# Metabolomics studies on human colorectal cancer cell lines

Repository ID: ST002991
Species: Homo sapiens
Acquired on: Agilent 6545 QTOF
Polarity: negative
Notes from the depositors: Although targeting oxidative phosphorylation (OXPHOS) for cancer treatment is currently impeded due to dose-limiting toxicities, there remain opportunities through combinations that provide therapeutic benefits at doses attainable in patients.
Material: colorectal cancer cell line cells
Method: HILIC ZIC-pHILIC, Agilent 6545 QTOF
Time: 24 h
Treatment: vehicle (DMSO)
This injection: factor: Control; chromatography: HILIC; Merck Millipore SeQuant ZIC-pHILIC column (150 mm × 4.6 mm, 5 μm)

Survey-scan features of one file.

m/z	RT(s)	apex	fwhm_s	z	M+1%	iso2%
508.061	1814	3.6e3	18	-	-	-
269.012	1814	3.6e3	89	-	-	-
77.970	1814	3.3e3	13	-	-	-
451.101	1814	2.9e3	41	-	-	-
224.020	1814	2.7e3	73	-	-	-
234.956	1814	2.7e3	20	-	-	-
630.014	1814	2.6e3	7	-	-	-
66.010	1814	2.5e3	35	-	-	-
313.169	1814	2.4e3	16	-	-	-
96.960	1814	2.3e3	9	-	-	-
139.999	1814	2.3e3	16	-	-	-
834.166	1814	2.2e3	20	-	-	-
268.009	1815	8.0e3	91	-	-	-
817.144	1815	7.6e3	68	-	-	-
326.031	1815	6.9e3	127	-	-	-
329.092	1815	6.8e3	98	1	25	-
265.148	1815	5.7e3	7	-	-	-
379.908	1815	4.6e3	14	-	-	-
183.012	1815	3.5e3	9	-	-	-
265.167	1815	3.3e3	9	-	-	-
500.839	1815	3.3e3	9	1	52	-
254.022	1815	3.2e3	7	-	-	-
669.112	1815	3.1e3	26	-	-	-
257.925	1815	3.1e3	21	-	-	-
621.826	1815	2.9e3	9	-	-	-
232.942	1815	2.8e3	7	-	-	-
587.855	1815	2.7e3	28	-	-	-
623.823	1815	2.3e3	5	-	-	-
651.097	1815	2.2e3	9	-	-	-
257.942	1815	2.2e3	8	-	-	-
647.822	1815	2.2e3	13	-	-	-
789.177	1815	2.2e3	51	-	-	-
852.179	1815	2.1e3	11	-	-	-
344.041	1815	9.5e3	49	1	33	-
498.978	1815	9.3e3	25	-	-	-
380.905	1815	8.7e3	14	-	-	-
373.083	1815	6.5e3	95	-	-	-
335.902	1815	5.9e3	9	-	-	-
342.025	1815	5.6e3	87	-	-	-
717.103	1815	5.4e3	11	2	75	-
